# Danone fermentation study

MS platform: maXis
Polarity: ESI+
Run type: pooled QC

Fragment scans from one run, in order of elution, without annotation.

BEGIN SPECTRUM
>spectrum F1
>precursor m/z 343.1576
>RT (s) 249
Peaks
* (105.0333 35)
* (163.0750 100)
* (164.0792 12)
END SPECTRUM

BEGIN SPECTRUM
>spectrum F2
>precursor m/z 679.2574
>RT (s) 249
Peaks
* (337.0544 5)
* (337.1032 77)
* (338.1081 12)
* (365.1364 100)
* (366.1397 32)
* (367.1408 7)
END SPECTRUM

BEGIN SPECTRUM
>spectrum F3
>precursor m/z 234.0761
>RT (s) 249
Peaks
* (105.0339 24)
* (105.0724 49)
* (131.0028 23)
* (133.0653 36)
* (149.0132 43)
* (155.0812 26)
* (162.9988 28)
* (172.0110 65)
* (174.0000 32)
* (192.9480 32)
* (197.0198 30)
* (215.0228 34)
* (234.0787 100)
END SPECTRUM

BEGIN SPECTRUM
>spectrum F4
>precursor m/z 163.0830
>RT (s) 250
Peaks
* (105.0345 100)
* (106.0360 11)
* (107.0303 16)
* (128.0483 8)
* (129.0623 20)
* (149.0674 14)
END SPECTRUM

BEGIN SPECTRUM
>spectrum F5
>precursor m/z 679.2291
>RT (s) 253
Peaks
* (337.1053 46)
* (338.1131 12)
* (365.1348 100)
* (366.1449 12)
* (367.1413 7)
* (553.9265 4)
END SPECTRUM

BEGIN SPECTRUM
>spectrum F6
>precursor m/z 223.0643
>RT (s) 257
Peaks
* (105.0340 42)
* (106.0365 9)
* (125.0544 15)
* (131.1010 15)
* (137.9656 10)
* (160.0157 19)
* (160.9915 12)
* (173.1728 10)
* (191.0080 9)
* (200.9405 11)
* (207.0362 14)
* (207.1343 10)
* (215.0268 10)
* (223.0656 100)
END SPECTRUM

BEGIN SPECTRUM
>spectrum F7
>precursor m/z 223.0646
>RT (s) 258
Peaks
* (105.0361 10)
* (131.0069 10)
* (154.9410 8)
* (166.9767 7)
* (170.0072 11)
* (177.9794 8)
* (188.9115 8)
* (190.9632 8)
* (195.0510 9)
* (201.9820 9)
* (202.1396 8)
* (207.1407 7)
* (215.0197 17)
* (223.0613 100)
END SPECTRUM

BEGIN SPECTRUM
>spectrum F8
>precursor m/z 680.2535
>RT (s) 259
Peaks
* (337.1054 62)
* (338.1099 11)
* (365.1359 100)
* (366.1393 32)
END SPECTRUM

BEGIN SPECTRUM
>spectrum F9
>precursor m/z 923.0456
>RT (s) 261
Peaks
* (175.9895 25)
* (212.9120 15)
* (247.9313 56)
* (250.9162 21)
* (319.9337 23)
* (321.9278 44)
* (337.1039 15)
* (341.9434 17)
* (453.9492 24)
* (545.9583 20)
* (565.9583 35)
* (566.9748 19)
* (677.9759 59)
* (789.9938 100)
END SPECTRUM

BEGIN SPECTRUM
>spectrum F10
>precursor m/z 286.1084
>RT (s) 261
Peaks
* (105.0308 5)
* (113.0613 5)
* (133.0840 5)
* (136.9274 5)
* (149.0553 5)
* (163.0747 5)
* (184.1116 20)
* (193.0988 7)
* (212.0896 6)
* (212.1114 16)
* (261.0711 5)
* (268.0942 100)
* (269.0944 24)
* (286.1101 24)
END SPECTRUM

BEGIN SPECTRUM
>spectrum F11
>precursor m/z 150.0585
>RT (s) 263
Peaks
* (99.0169 10)
* (101.9364 6)
* (105.0322 100)
* (109.8799 13)
* (132.0034 5)
END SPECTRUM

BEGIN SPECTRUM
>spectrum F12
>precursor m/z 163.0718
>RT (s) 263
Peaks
* (97.9701 15)
* (105.0346 100)
* (118.0005 17)
* (121.9398 27)
* (135.9663 16)
* (136.0433 17)
* (137.0572 17)
* (149.0481 19)
END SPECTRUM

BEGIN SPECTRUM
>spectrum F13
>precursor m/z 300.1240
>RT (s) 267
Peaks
* (184.1131 15)
* (212.1083 11)
* (268.0965 100)
* (269.0989 17)
* (286.1085 11)
* (300.1223 5)
END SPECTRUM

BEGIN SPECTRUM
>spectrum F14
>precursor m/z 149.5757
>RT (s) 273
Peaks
* (105.0004 17)
* (105.0326 100)
* (106.0371 10)
* (121.0323 19)
* (122.0928 11)
* (128.0172 10)
* (130.0457 11)
END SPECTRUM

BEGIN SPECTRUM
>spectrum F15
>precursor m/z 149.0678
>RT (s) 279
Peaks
* (88.0736 6)
* (105.0341 100)
* (121.0285 10)
END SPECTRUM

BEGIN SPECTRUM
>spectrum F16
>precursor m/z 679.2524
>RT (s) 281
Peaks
* (337.0503 5)
* (337.1053 44)
* (338.1046 10)
* (339.1059 5)
* (365.1363 100)
* (366.1377 34)
END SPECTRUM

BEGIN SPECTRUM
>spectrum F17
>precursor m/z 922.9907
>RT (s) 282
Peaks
* (247.9344 17)
* (250.9150 19)
* (433.9434 18)
* (451.9469 16)
* (453.9568 15)
* (565.9594 35)
* (566.9486 18)
* (657.9665 14)
* (677.9762 100)
* (678.9796 24)
* (754.8360 13)
* (789.9878 72)
* (790.9993 43)
* (808.0081 13)
END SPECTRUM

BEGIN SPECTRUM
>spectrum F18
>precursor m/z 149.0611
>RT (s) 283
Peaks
* (94.0403 2)
* (105.0341 19)
* (127.9699 2)
* (149.0598 100)
END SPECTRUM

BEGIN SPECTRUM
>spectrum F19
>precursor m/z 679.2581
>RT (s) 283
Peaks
* (337.1039 73)
* (338.1089 8)
* (365.1382 100)
* (366.1406 31)
* (367.1431 8)
END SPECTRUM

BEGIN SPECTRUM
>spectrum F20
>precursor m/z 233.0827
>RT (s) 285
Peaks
* (105.0337 100)
* (106.0318 33)
* (160.9889 25)
* (167.9473 28)
* (175.9133 23)
* (179.0035 24)
* (179.0813 28)
* (188.0784 28)
* (190.1111 40)
* (197.0088 26)
* (198.0183 22)
* (218.0501 36)
* (218.0723 67)
* (230.9505 43)
END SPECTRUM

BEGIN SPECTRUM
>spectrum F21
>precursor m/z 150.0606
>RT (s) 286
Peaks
* (77.0408 62)
* (105.0326 94)
* (106.0328 22)
* (112.9916 15)
* (117.0374 10)
* (128.0201 16)
* (146.0294 12)
* (150.0622 100)
END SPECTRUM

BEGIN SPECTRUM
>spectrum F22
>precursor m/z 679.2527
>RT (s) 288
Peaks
* (337.1039 46)
* (338.1103 9)
* (365.1345 100)
* (366.1407 17)
END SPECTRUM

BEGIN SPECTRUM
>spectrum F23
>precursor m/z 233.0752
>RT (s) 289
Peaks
* (105.0310 19)
* (136.9308 5)
* (150.9729 8)
* (163.0732 5)
* (173.9791 4)
* (179.0575 5)
* (181.9603 7)
* (184.1191 6)
* (197.0130 5)
* (209.0581 6)
* (215.0179 6)
* (216.0286 7)
* (227.9586 8)
* (233.0787 100)
END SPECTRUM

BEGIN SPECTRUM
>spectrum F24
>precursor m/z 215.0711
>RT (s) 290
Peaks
* (170.1595 4)
* (170.9718 4)
* (184.1116 21)
* (185.1233 7)
* (190.0480 15)
* (197.0331 6)
* (200.0339 5)
* (204.0659 16)
* (206.0656 8)
* (209.0325 4)
* (212.1085 21)
* (213.0696 8)
* (213.1084 4)
* (215.0727 100)
END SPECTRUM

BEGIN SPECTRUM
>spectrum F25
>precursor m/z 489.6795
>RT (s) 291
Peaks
* (184.1126 9)
* (212.1074 9)
* (268.0975 54)
* (269.1003 9)
* (298.0759 13)
* (314.0872 8)
* (316.0861 18)
* (319.0990 6)
* (328.1026 21)
* (333.1140 22)
* (334.0975 17)
* (342.1183 58)
* (343.1201 7)
* (489.6800 100)
END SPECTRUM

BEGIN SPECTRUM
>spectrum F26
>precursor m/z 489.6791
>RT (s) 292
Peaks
* (184.1126 9)
* (212.1068 8)
* (268.0970 46)
* (269.1009 9)
* (298.0757 10)
* (314.0872 8)
* (316.0862 17)
* (319.0980 6)
* (328.1022 19)
* (333.1136 21)
* (334.0972 16)
* (342.1184 52)
* (388.1084 6)
* (489.6796 100)
END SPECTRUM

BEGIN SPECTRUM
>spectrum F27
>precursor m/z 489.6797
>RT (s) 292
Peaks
* (184.1128 8)
* (212.1067 8)
* (268.0968 48)
* (269.1002 9)
* (298.0756 8)
* (314.0869 8)
* (316.0865 16)
* (319.0998 6)
* (328.1021 21)
* (333.1136 21)
* (334.0977 16)
* (342.1182 60)
* (343.1207 6)
* (489.6794 100)
END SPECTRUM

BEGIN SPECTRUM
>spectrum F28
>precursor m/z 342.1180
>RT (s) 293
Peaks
* (105.0353 12)
* (163.0749 100)
* (164.0806 11)
* (184.1118 15)
* (212.1044 17)
* (268.0969 68)
* (269.1014 7)
* (280.0649 8)
* (298.0723 11)
* (316.0845 14)
* (328.1062 15)
* (333.1144 26)
* (334.0944 17)
* (342.1163 83)
END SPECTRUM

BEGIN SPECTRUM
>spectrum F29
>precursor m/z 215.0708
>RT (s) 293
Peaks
* (168.0778 8)
* (181.0436 6)
* (184.1135 30)
* (190.0532 6)
* (199.0974 6)
* (201.0331 5)
* (203.7641 5)
* (204.0655 30)
* (204.9260 8)
* (205.0359 7)
* (206.0691 30)
* (209.7989 6)
* (212.1059 24)
* (215.0697 100)
END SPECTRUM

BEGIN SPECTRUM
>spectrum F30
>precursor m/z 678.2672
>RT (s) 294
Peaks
* (336.1205 100)
* (337.1226 18)
* (365.1391 20)
END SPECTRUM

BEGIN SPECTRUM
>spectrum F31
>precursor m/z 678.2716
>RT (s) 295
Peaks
* (336.1194 100)
* (337.1186 13)
* (365.1357 27)
* (366.1427 8)
END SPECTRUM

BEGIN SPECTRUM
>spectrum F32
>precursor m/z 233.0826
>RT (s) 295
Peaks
* (105.0281 100)
* (117.0011 40)
* (144.9785 37)
* (156.1328 40)
* (160.9937 49)
* (166.0426 49)
* (167.0213 72)
* (209.0632 54)
* (210.9524 42)
* (215.0287 61)
* (228.9083 39)
END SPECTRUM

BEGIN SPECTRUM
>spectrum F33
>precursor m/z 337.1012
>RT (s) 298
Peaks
* (308.0834 1)
* (337.1060 100)
END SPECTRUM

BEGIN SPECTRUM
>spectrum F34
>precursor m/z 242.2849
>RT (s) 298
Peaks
* (101.0625 12)
* (105.0309 10)
* (160.9570 6)
* (165.0880 7)
* (172.9455 9)
* (187.1096 10)
* (201.0455 7)
* (202.1061 10)
* (204.0164 6)
* (238.1068 12)
* (242.2881 100)
END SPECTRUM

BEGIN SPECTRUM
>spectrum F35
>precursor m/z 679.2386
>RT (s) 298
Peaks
* (336.1212 100)
* (337.1045 59)
* (338.1060 18)
* (365.1356 88)
* (366.1414 26)
* (637.5630 4)
END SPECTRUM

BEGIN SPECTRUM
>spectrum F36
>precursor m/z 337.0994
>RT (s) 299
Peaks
* (308.0890 100)
END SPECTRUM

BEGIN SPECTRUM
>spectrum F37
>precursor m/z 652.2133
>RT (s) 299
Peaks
* (336.1209 84)
* (337.1068 100)
* (338.1078 15)
END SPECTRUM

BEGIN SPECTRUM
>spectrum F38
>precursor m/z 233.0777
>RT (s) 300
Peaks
* (81.0697 6)
* (105.0340 17)
* (164.9642 5)
* (167.0216 5)
* (179.0072 5)
* (181.0414 7)
* (191.1169 5)
* (197.0080 13)
* (199.0233 5)
* (205.0298 5)
* (215.0170 6)
* (218.9523 5)
* (219.9143 6)
* (233.0786 100)
END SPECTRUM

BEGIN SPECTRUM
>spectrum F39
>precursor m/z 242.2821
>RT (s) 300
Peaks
* (115.0770 13)
* (123.0760 7)
* (142.9517 8)
* (179.0000 11)
* (186.0414 9)
* (201.0065 5)
* (242.2842 100)
END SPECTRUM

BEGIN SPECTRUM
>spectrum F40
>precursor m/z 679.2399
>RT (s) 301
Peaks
* (336.1200 16)
* (337.1057 33)
* (338.1062 7)
* (365.1377 100)
* (366.1379 11)
END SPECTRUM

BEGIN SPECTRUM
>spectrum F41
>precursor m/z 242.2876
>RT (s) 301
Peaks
* (151.1113 96)
* (168.9939 82)
* (195.1803 86)
* (212.1601 100)
* (223.0497 100)
END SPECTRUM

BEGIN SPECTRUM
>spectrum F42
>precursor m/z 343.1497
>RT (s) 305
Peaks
* (105.0324 19)
* (106.0327 6)
* (163.0748 100)
* (164.0755 14)
* (167.9950 4)
END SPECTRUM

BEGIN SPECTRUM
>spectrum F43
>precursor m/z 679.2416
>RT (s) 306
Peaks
* (337.1017 42)
* (338.1107 9)
* (365.1360 100)
* (366.1389 26)
END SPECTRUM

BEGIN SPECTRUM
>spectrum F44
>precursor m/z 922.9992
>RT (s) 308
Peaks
* (247.9330 9)
* (248.9179 8)
* (256.9688 6)
* (319.9364 6)
* (321.9301 22)
* (337.1022 8)
* (453.9582 10)
* (463.0780 6)
* (563.9797 6)
* (565.9628 22)
* (677.9764 10)
* (678.9797 13)
* (789.9916 61)
* (923.0121 100)
END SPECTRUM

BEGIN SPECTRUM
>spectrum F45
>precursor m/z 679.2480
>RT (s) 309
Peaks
* (337.1023 56)
* (338.1028 12)
* (365.1363 100)
* (366.1403 18)
END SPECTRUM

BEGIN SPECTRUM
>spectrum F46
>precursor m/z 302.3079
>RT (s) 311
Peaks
* (79.0229 10)
* (191.0288 5)
* (192.9088 5)
* (194.1383 4)
* (194.9128 5)
* (231.0838 5)
* (241.9176 6)
* (246.1462 4)
* (254.0521 7)
* (277.9613 6)
* (283.1786 5)
* (284.2136 5)
* (284.3045 5)
* (302.3051 100)
END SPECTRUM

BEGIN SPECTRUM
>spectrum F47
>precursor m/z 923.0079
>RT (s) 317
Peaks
* (229.9213 17)
* (247.9301 12)
* (250.9115 7)
* (319.9251 13)
* (321.9267 12)
* (329.9749 8)
* (339.9396 12)
* (341.9354 13)
* (433.9459 15)
* (545.9673 9)
* (565.9630 10)
* (677.9776 59)
* (790.0019 30)
* (923.0141 100)
END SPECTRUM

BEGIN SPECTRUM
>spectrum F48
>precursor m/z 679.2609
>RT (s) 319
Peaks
* (337.1076 47)
* (338.1056 7)
* (365.1372 100)
* (366.1380 25)
* (367.1289 5)
* (677.4358 6)
END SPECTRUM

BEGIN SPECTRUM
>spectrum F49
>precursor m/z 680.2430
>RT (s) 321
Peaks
* (337.1013 58)
* (365.1373 100)
* (366.1400 17)
* (367.1443 4)
* (677.4534 5)
END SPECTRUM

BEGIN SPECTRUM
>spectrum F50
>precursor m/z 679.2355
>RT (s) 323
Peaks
* (337.1055 47)
* (338.1057 9)
* (365.1347 100)
* (366.1406 29)
END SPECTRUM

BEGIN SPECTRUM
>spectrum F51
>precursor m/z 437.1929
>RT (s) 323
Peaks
* (133.0647 15)
* (163.0766 14)
* (180.9866 8)
* (215.0107 10)
* (263.9871 7)
* (289.1369 8)
* (293.1071 10)
* (336.8696 8)
* (337.0277 8)
* (337.1079 12)
* (376.8567 8)
* (384.0043 11)
* (400.6982 11)
* (437.1891 100)
END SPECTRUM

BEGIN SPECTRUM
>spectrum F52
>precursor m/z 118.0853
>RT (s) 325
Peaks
* (76.9322 5)
* (118.0863 100)
END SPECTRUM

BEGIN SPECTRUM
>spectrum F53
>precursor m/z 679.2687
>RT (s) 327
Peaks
* (337.1064 49)
* (338.1081 8)
* (365.1353 100)
* (366.1440 32)
* (367.1345 4)
END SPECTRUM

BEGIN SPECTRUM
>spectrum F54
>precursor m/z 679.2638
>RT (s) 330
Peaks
* (337.1077 78)
* (338.1098 15)
* (365.0652 5)
* (365.1365 100)
* (366.0839 5)
* (366.1380 30)
END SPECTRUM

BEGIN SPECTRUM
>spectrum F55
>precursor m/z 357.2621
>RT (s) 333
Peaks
* (101.0703 8)
* (105.0335 7)
* (106.0288 6)
* (136.9307 12)
* (163.0735 7)
* (225.1453 5)
* (233.0048 7)
* (266.8748 6)
* (278.8972 9)
* (315.9755 8)
* (322.3940 10)
* (355.2815 20)
* (355.3492 6)
* (357.2597 100)
END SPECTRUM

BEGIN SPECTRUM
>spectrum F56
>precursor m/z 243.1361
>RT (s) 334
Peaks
* (85.0992 6)
* (163.1502 5)
* (183.2079 5)
* (184.7832 7)
* (186.8775 5)
* (212.9867 4)
* (241.2983 4)
* (243.1351 100)
END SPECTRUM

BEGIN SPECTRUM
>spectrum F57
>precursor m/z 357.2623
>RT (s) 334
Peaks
* (117.9989 5)
* (133.0311 5)
* (163.0605 4)
* (163.0787 11)
* (192.8880 3)
* (198.9134 5)
* (215.0227 5)
* (274.0069 4)
* (299.1836 3)
* (299.9769 3)
* (320.0086 4)
* (337.6579 4)
* (355.2505 7)
* (357.2600 100)
END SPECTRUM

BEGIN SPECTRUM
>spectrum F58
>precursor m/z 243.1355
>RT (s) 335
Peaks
* (85.1031 14)
* (99.1181 5)
* (118.9089 4)
* (162.9801 5)
* (183.9189 9)
* (190.9603 6)
* (236.1629 5)
* (243.1358 100)
END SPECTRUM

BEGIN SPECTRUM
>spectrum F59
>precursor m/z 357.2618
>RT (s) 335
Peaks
* (115.0538 7)
* (163.0759 14)
* (200.9339 6)
* (257.2207 8)
* (266.0625 7)
* (283.2631 7)
* (309.1142 6)
* (314.8894 9)
* (321.2054 5)
* (341.2978 4)
* (342.2561 5)
* (353.0125 5)
* (355.2808 24)
* (357.2590 100)
END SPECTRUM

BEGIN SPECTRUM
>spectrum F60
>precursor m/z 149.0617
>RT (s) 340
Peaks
* (77.0388 3)
* (80.9439 2)
* (105.0324 13)
* (106.0474 2)
* (149.0610 100)
END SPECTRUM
